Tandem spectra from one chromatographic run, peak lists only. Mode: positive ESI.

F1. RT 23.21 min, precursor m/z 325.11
(98.985, 999);(113.060, 15);(133.086, 16);(149.023, 79);(174.992, 172);(177.055, 27);(177.992, 29);(231.055, 14);(285.174, 20);(303.184, 17)

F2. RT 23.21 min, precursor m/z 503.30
(169.026, 22);(213.044, 21);(231.053, 125);(249.064, 68);(309.203, 61);(313.204, 40);(321.210, 27);(329.171, 31);(331.215, 24);(339.221, 53);(341.239, 58);(343.184, 34);(361.193, 21);(394.299, 34);(419.176, 25);(445.232, 19);(501.339, 999);(503.303, 107)

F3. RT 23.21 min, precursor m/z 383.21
(109.102, 63);(231.054, 229);(249.065, 125);(253.141, 82);(270.315, 65);(293.178, 384);(294.182, 72);(295.192, 168);(311.189, 796);(312.192, 145);(313.204, 999);(321.210, 176);(331.215, 421);(339.220, 381);(340.224, 79);(341.236, 137);(366.373, 211);(381.260, 115)

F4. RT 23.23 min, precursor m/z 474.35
(133.086, 442);(177.112, 126);(213.042, 172);(231.054, 966);(249.064, 448);(253.141, 158);(293.178, 187);(303.125, 221);(311.190, 413);(313.204, 999);(314.154, 235);(314.208, 186);(315.162, 298);(331.215, 421);(333.172, 162);(341.236, 235);(343.178, 140);(472.233, 862)

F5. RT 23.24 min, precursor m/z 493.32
(157.084, 187);(175.133, 196);(227.200, 149);(231.054, 141);(251.022, 146);(252.148, 143);(269.033, 208);(281.169, 246);(309.203, 399);(310.189, 234);(313.201, 183);(339.213, 136);(389.251, 251);(405.218, 136);(413.323, 149);(447.293, 220);(463.262, 147);(493.320, 999)

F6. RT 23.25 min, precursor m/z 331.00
(98.985, 999);(122.081, 39);(151.075, 30);(174.992, 82);(176.989, 55);(203.022, 27);(217.047, 101);(231.053, 40);(245.069, 114);(263.080, 72);(284.294, 28);(285.173, 47);(295.192, 30);(303.183, 42);(311.189, 29);(313.204, 141);(314.206, 27);(329.173, 189)

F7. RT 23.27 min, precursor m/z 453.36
(166.086, 12);(199.169, 26);(225.044, 11);(227.200, 999);(228.204, 186);(228.231, 10);(229.206, 18);(231.054, 15);(251.022, 36);(269.033, 50);(309.203, 32);(313.206, 11);(427.060, 14)

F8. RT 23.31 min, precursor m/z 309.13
(89.060, 15);(100.991, 18);(128.986, 13);(146.996, 31);(149.023, 999);(150.027, 115);(165.007, 28);(173.012, 23);(177.055, 156);(178.058, 21);(191.023, 70);(197.078, 44);(209.033, 24);(221.033, 13);(237.028, 29);(239.043, 13);(293.178, 17);(309.131, 183)

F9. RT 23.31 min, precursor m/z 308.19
(89.060, 14);(100.991, 16);(128.986, 14);(146.996, 26);(149.023, 999);(150.027, 99);(165.007, 30);(173.013, 20);(177.054, 173);(178.057, 22);(191.022, 58);(197.078, 42);(209.032, 22);(219.016, 13);(237.028, 31);(250.177, 10)

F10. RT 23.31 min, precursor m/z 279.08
(100.991, 58);(118.943, 166);(136.953, 112);(145.017, 38);(146.996, 75);(149.023, 290);(158.994, 30);(160.989, 501);(165.007, 148);(173.012, 54);(177.005, 61);(179.000, 999);(180.003, 58);(183.017, 48);(191.022, 224);(209.033, 63);(219.048, 31);(237.028, 57)

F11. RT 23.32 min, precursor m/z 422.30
(133.086, 57);(135.003, 82);(149.023, 119);(227.201, 160);(231.054, 65);(249.064, 40);(301.145, 52);(309.203, 501);(310.207, 98);(313.204, 74);(360.324, 36);(376.288, 205);(377.291, 56);(394.299, 999);(395.302, 277);(396.302, 42);(420.282, 82);(422.295, 209)

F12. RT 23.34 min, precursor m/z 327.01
(98.985, 999);(116.053, 27);(164.020, 26);(174.992, 128);(176.989, 25);(217.047, 70)

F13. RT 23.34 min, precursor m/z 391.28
(149.023, 999);(150.027, 101);(167.034, 67);(203.022, 44);(213.043, 61);(225.043, 50);(231.054, 427);(232.057, 54);(245.982, 67);(249.064, 212);(251.022, 70);(269.033, 86);(286.010, 58);(287.007, 64);(299.189, 43);(329.171, 53);(356.070, 72);(357.068, 63)

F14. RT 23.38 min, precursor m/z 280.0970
(56.966, 67);(57.071, 81);(84.960, 70);(90.948, 66);(98.976, 54);(100.991, 189);(118.943, 576);(128.986, 56);(136.953, 396);(146.996, 174);(149.023, 360);(160.990, 519);(165.007, 313);(179.000, 999);(180.003, 67);(183.018, 96);(191.023, 174);(209.033, 52)

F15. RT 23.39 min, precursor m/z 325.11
(98.985, 999);(109.102, 11);(113.060, 16);(133.086, 14);(149.023, 56);(151.977, 15);(174.992, 176);(177.055, 12);(177.992, 27);(179.972, 12);(190.985, 10);(205.986, 18);(231.054, 11);(269.033, 13);(285.173, 17);(303.185, 13)

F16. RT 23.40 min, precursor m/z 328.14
(98.985, 999);(116.053, 37);(164.020, 33);(171.005, 14);(174.992, 126);(176.989, 25);(217.047, 102);(218.051, 11);(311.188, 17);(326.377, 40);(328.140, 93)

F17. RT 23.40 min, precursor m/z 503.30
(174.072, 31);(231.054, 174);(249.064, 101);(309.204, 60);(313.204, 78);(321.209, 47);(329.172, 40);(331.214, 34);(339.221, 94);(341.239, 99);(343.190, 48);(359.246, 29);(394.299, 35);(401.289, 40);(419.177, 43);(445.234, 36);(501.339, 999);(503.303, 156)

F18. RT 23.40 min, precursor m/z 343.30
(98.985, 285);(114.092, 82);(133.086, 217);(174.992, 182);(177.112, 41);(226.217, 61);(228.232, 60);(231.054, 39);(240.232, 999);(241.235, 193);(285.173, 118);(299.189, 142);(303.183, 122);(313.205, 116);(317.200, 103);(327.221, 38);(331.215, 49);(341.361, 55)

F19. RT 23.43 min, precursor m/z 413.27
(119.086, 999);(133.086, 87);(135.081, 157);(231.054, 409);(249.064, 184);(295.193, 73);(301.141, 167);(309.203, 271);(311.189, 171);(313.204, 362);(321.209, 165);(327.219, 98);(331.214, 190);(339.220, 333);(340.223, 92);(341.236, 217);(396.420, 207);(413.267, 252)

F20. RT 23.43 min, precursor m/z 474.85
(133.086, 338);(177.113, 104);(191.022, 117);(231.054, 614);(249.065, 278);(253.141, 156);(293.178, 173);(295.197, 145);(311.189, 362);(313.205, 999);(314.154, 153);(314.208, 165);(315.160, 193);(331.215, 483);(341.236, 220);(472.234, 145);(473.289, 889);(473.345, 160)

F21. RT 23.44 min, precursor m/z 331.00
(98.985, 999);(122.081, 40);(174.992, 69);(176.989, 61);(203.023, 28);(217.047, 96);(231.053, 29);(240.268, 21);(245.069, 121);(263.080, 88);(284.295, 24);(285.174, 34);(295.193, 25);(303.184, 30);(311.191, 20);(313.204, 140);(314.208, 27);(329.173, 169)

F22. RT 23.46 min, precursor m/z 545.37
(177.112, 9);(185.012, 9);(231.054, 24);(245.070, 16);(293.178, 10);(309.204, 33);(311.189, 11);(313.205, 12);(329.173, 36);(341.238, 9);(401.167, 28);(419.178, 20);(437.192, 21);(445.314, 23);(473.184, 9);(543.124, 10);(543.259, 27);(545.367, 999)

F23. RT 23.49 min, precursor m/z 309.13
(89.060, 15);(98.985, 15);(100.992, 27);(128.986, 16);(146.996, 39);(149.023, 999);(150.027, 112);(165.007, 38);(173.012, 20);(177.055, 161);(178.058, 22);(191.022, 82);(197.079, 42);(209.033, 29);(237.028, 43);(250.177, 18);(293.179, 25);(309.131, 266)

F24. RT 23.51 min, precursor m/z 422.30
(133.086, 67);(135.003, 78);(149.023, 103);(227.201, 121);(231.054, 51);(249.064, 37);(253.141, 29);(301.146, 31);(309.204, 403);(310.207, 75);(313.205, 68);(376.288, 179);(377.291, 49);(394.299, 999);(395.303, 260);(396.302, 36);(420.285, 65);(422.296, 177)

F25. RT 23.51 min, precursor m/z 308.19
(89.060, 13);(100.991, 15);(128.986, 10);(146.996, 38);(149.023, 999);(150.027, 96);(151.028, 12);(165.007, 32);(173.012, 34);(174.992, 13);(177.055, 169);(178.058, 24);(191.023, 92);(197.079, 36);(209.033, 24);(219.017, 15);(237.028, 43);(250.178, 12)

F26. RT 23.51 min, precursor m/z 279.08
(100.991, 97);(118.943, 178);(136.953, 118);(145.017, 49);(146.996, 116);(149.023, 410);(150.027, 39);(160.990, 534);(165.007, 219);(173.012, 75);(177.005, 60);(179.000, 999);(180.002, 61);(183.018, 67);(189.992, 46);(191.023, 327);(209.033, 93);(237.028, 78)

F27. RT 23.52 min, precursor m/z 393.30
(133.086, 41);(143.882, 42);(149.023, 999);(150.027, 104);(167.034, 71);(203.023, 36);(227.201, 352);(228.205, 51);(231.054, 98);(251.022, 59);(269.033, 62);(285.173, 41);(303.185, 45);(309.203, 43);(313.205, 48);(331.217, 42);(365.063, 65);(393.296, 305)

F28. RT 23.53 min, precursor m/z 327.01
(98.985, 999);(116.053, 51);(164.020, 44);(171.005, 11);(174.992, 128);(176.989, 24);(190.985, 12);(217.047, 70);(218.981, 10);(311.191, 12)

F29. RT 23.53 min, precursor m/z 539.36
(211.094, 13);(227.200, 999);(228.204, 121);(253.141, 272);(254.145, 37);(299.062, 18);(300.062, 17);(301.060, 13);(309.203, 285);(310.207, 70);(461.288, 50)

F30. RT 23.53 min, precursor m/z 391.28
(149.023, 999);(150.027, 91);(167.034, 72);(213.043, 51);(231.054, 386);(232.058, 47);(249.064, 200);(251.022, 58);(269.033, 78);(285.009, 45);(286.010, 69);(287.007, 61);(299.189, 51);(313.205, 64);(329.172, 59);(356.070, 70);(357.068, 79);(389.253, 52)

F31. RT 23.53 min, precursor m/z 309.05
(100.991, 31);(145.017, 15);(146.996, 37);(149.023, 999);(150.027, 125);(165.007, 46);(173.012, 40);(177.055, 162);(178.058, 32);(191.023, 94);(197.079, 41);(209.033, 29);(221.033, 15);(237.028, 46);(293.178, 18)

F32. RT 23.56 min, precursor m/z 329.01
(98.985, 999);(100.989, 11);(116.053, 52);(164.020, 40);(171.005, 12);(174.992, 106);(176.989, 38);(217.047, 96);(217.999, 11);(218.051, 11);(231.054, 11);(285.173, 24);(295.194, 16);(303.184, 25);(311.190, 15);(313.205, 83);(326.376, 12)

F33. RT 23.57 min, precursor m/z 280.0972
(56.966, 90);(57.071, 112);(84.960, 77);(100.991, 240);(118.943, 580);(119.002, 66);(128.986, 73);(136.953, 375);(145.017, 72);(146.996, 224);(149.023, 488);(160.989, 504);(165.007, 391);(179.000, 999);(180.003, 77);(183.018, 137);(191.023, 235);(209.033, 67)

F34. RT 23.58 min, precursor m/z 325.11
(95.086, 15);(98.985, 999);(113.060, 21);(117.091, 13);(149.023, 101);(151.977, 14);(174.992, 178);(177.055, 26);(177.992, 46);(179.972, 12);(190.985, 21);(205.987, 28);(218.980, 13);(231.054, 13);(285.173, 22);(297.174, 14);(303.183, 18);(317.199, 16)

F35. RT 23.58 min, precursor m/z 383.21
(231.054, 94);(249.064, 53);(292.987, 35);(293.178, 393);(294.182, 65);(295.193, 158);(311.189, 744);(312.192, 140);(313.205, 999);(321.209, 126);(329.200, 48);(331.215, 413);(339.220, 241);(340.223, 46);(341.236, 120);(365.006, 49);(366.373, 110);(381.261, 85)

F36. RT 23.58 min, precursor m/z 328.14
(98.985, 999);(116.053, 59);(150.040, 11);(164.020, 47);(171.006, 15);(174.992, 124);(176.989, 25);(217.047, 98);(268.263, 14);(303.185, 10);(311.190, 18);(326.378, 33);(328.140, 137)

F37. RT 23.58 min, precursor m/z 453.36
(133.086, 11);(166.086, 11);(199.169, 22);(227.201, 999);(228.204, 183);(228.231, 17);(229.206, 14);(231.055, 14);(251.022, 30);(269.033, 45);(309.203, 24);(427.059, 11);(435.333, 10)

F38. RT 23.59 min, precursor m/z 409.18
(139.050, 44);(149.024, 105);(199.170, 89);(225.043, 62);(245.070, 60);(250.178, 67);(251.023, 261);(269.034, 284);(309.131, 42);(309.204, 44);(313.205, 59);(319.195, 213);(320.197, 44);(321.210, 817);(337.205, 48);(339.221, 531);(407.228, 56);(409.183, 999)

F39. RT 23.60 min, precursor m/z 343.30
(98.985, 342);(114.092, 85);(133.086, 257);(135.081, 46);(174.992, 182);(177.112, 43);(226.216, 54);(228.232, 59);(231.053, 51);(240.232, 999);(241.235, 178);(285.173, 109);(299.189, 125);(303.184, 102);(313.205, 84);(317.199, 111);(331.216, 52);(341.361, 43)

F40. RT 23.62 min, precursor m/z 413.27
(119.086, 999);(133.086, 62);(135.081, 157);(231.054, 283);(249.064, 124);(267.123, 66);(301.140, 138);(309.203, 160);(311.189, 117);(313.204, 285);(321.210, 130);(327.221, 55);(331.214, 146);(339.220, 266);(340.224, 72);(341.236, 165);(396.420, 115);(413.268, 218)

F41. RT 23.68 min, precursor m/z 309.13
(100.991, 27);(128.986, 21);(146.997, 42);(149.023, 999);(150.027, 109);(165.007, 61);(173.012, 39);(177.055, 139);(178.059, 21);(183.017, 13);(191.023, 113);(197.078, 45);(209.033, 39);(219.018, 26);(237.028, 45);(239.044, 14);(293.177, 26);(309.131, 243)

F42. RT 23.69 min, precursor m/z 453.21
(199.169, 28);(227.200, 999);(228.204, 163);(229.207, 20);(231.054, 12);(251.023, 23);(269.033, 36);(309.201, 21);(313.202, 15)

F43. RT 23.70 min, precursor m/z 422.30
(133.086, 73);(135.003, 48);(149.023, 102);(227.201, 138);(231.054, 41);(301.146, 34);(309.203, 241);(310.207, 52);(313.204, 68);(360.324, 43);(376.288, 199);(377.292, 57);(394.299, 999);(395.303, 263);(396.302, 41);(420.241, 34);(420.281, 36);(422.295, 197)

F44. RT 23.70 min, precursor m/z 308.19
(100.991, 19);(128.986, 14);(145.017, 12);(146.996, 29);(149.023, 999);(150.027, 96);(151.028, 12);(165.007, 32);(173.012, 29);(177.055, 167);(178.058, 24);(183.017, 12);(191.023, 89);(195.065, 11);(197.078, 30);(209.033, 32);(219.017, 17);(237.028, 47)

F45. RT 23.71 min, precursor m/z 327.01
(98.985, 999);(116.053, 90);(149.096, 11);(150.041, 17);(164.020, 75);(171.005, 11);(174.992, 123);(176.989, 27);(217.047, 104);(268.264, 12);(311.190, 18)

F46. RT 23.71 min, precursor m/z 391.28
(149.023, 999);(150.027, 99);(167.034, 70);(213.043, 40);(231.054, 249);(245.982, 35);(249.064, 120);(251.022, 45);(269.033, 52);(285.009, 32);(286.010, 58);(287.008, 44);(299.189, 37);(313.205, 44);(329.173, 44);(356.071, 48);(357.067, 59);(389.254, 36)

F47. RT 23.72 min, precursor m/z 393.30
(113.060, 27);(149.023, 999);(150.027, 119);(167.034, 66);(173.133, 29);(199.170, 42);(227.201, 230);(228.204, 38);(231.054, 58);(251.022, 36);(269.033, 50);(281.173, 27);(285.173, 28);(303.185, 32);(309.204, 31);(313.205, 37);(365.063, 37);(393.296, 313)

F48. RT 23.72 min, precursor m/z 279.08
(100.991, 80);(118.943, 176);(128.986, 38);(135.080, 37);(136.953, 104);(145.017, 43);(146.996, 110);(149.023, 355);(160.989, 502);(165.007, 182);(173.012, 73);(177.005, 58);(179.000, 999);(180.002, 57);(183.018, 61);(191.022, 274);(209.033, 80);(237.028, 73)

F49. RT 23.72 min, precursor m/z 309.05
(89.060, 13);(100.991, 26);(128.986, 21);(146.996, 38);(149.023, 999);(150.027, 111);(165.007, 44);(173.012, 37);(177.055, 178);(178.058, 25);(191.023, 100);(197.079, 42);(209.033, 34);(219.018, 18);(221.033, 15);(237.028, 44);(239.043, 14);(293.178, 14)

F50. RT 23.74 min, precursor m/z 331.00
(98.985, 999);(116.053, 20);(122.082, 40);(174.992, 73);(176.989, 61);(203.022, 33);(217.048, 99);(245.068, 128);(263.080, 85);(284.295, 25);(285.173, 42);(295.193, 28);(303.184, 33);(311.189, 23);(313.204, 153);(314.208, 37);(329.141, 28);(329.174, 180)

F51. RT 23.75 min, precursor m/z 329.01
(98.985, 999);(116.053, 88);(150.041, 10);(164.020, 65);(174.992, 108);(176.989, 38);(217.047, 80);(285.173, 23);(295.193, 13);(303.183, 18);(311.189, 15);(313.204, 81)

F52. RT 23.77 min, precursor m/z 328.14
(98.985, 999);(116.053, 100);(132.048, 10);(149.096, 12);(150.041, 15);(164.020, 91);(174.992, 115);(176.989, 28);(217.047, 79);(311.189, 15);(326.376, 24);(328.140, 250)

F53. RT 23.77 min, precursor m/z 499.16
(185.012, 354);(199.169, 403);(203.022, 161);(227.201, 857);(228.204, 568);(251.059, 203);(259.064, 192);(277.074, 316);(321.209, 216);(339.220, 395);(365.091, 159);(410.271, 283);(437.193, 226);(453.157, 425);(471.169, 475);(496.831, 209);(497.232, 999);(499.163, 270)

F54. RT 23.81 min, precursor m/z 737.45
(309.204, 11);(437.192, 114);(438.197, 33);(453.167, 999);(735.468, 19);(737.441, 818)

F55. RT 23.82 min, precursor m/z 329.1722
(57.071, 24);(71.086, 17);(84.081, 18);(88.022, 54);(98.985, 999);(116.053, 453);(117.057, 29);(118.049, 25);(132.048, 45);(149.096, 59);(150.041, 36);(164.020, 158);(166.016, 17);(174.992, 24);(217.048, 24);(285.173, 20);(303.184, 23);(313.204, 74)

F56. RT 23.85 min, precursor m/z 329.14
(98.985, 999);(116.053, 345);(117.057, 18);(118.049, 21);(132.048, 26);(149.096, 40);(150.040, 49);(164.020, 262);(166.016, 26);(174.992, 109);(176.989, 40);(217.047, 78);(272.077, 19);(285.173, 27);(295.193, 17);(303.184, 23);(313.204, 82);(329.141, 137)

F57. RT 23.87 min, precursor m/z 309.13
(100.991, 25);(128.986, 21);(146.996, 44);(149.023, 999);(150.027, 114);(151.028, 16);(165.007, 51);(173.012, 32);(177.055, 155);(178.058, 25);(191.022, 94);(197.078, 40);(209.033, 29);(219.017, 16);(237.028, 36);(250.177, 17);(293.178, 17);(309.131, 208)

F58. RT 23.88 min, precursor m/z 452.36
(135.082, 24);(199.170, 41);(209.118, 30);(227.200, 999);(228.204, 167);(251.022, 36);(269.033, 49);(313.205, 12)

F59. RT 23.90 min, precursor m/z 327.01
(98.985, 999);(116.053, 538);(117.057, 21);(132.048, 44);(148.025, 18);(149.096, 45);(150.040, 81);(164.020, 464);(164.119, 14);(165.023, 24);(174.992, 126);(176.989, 21);(179.106, 24);(195.084, 11);(217.047, 83);(268.264, 10);(272.076, 37);(311.190, 17)

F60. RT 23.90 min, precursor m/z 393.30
(113.060, 26);(143.882, 31);(149.023, 999);(150.027, 119);(167.034, 60);(173.133, 28);(227.200, 264);(228.204, 36);(231.054, 66);(251.023, 43);(269.033, 51);(281.172, 38);(285.173, 27);(309.204, 32);(313.205, 48);(331.217, 30);(365.063, 56);(393.296, 370)

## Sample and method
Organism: Theonella swinhoei
MS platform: Q Exactive
Preparation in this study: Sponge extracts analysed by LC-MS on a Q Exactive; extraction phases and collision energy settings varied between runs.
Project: Theonella swinhoei (white chemotype)
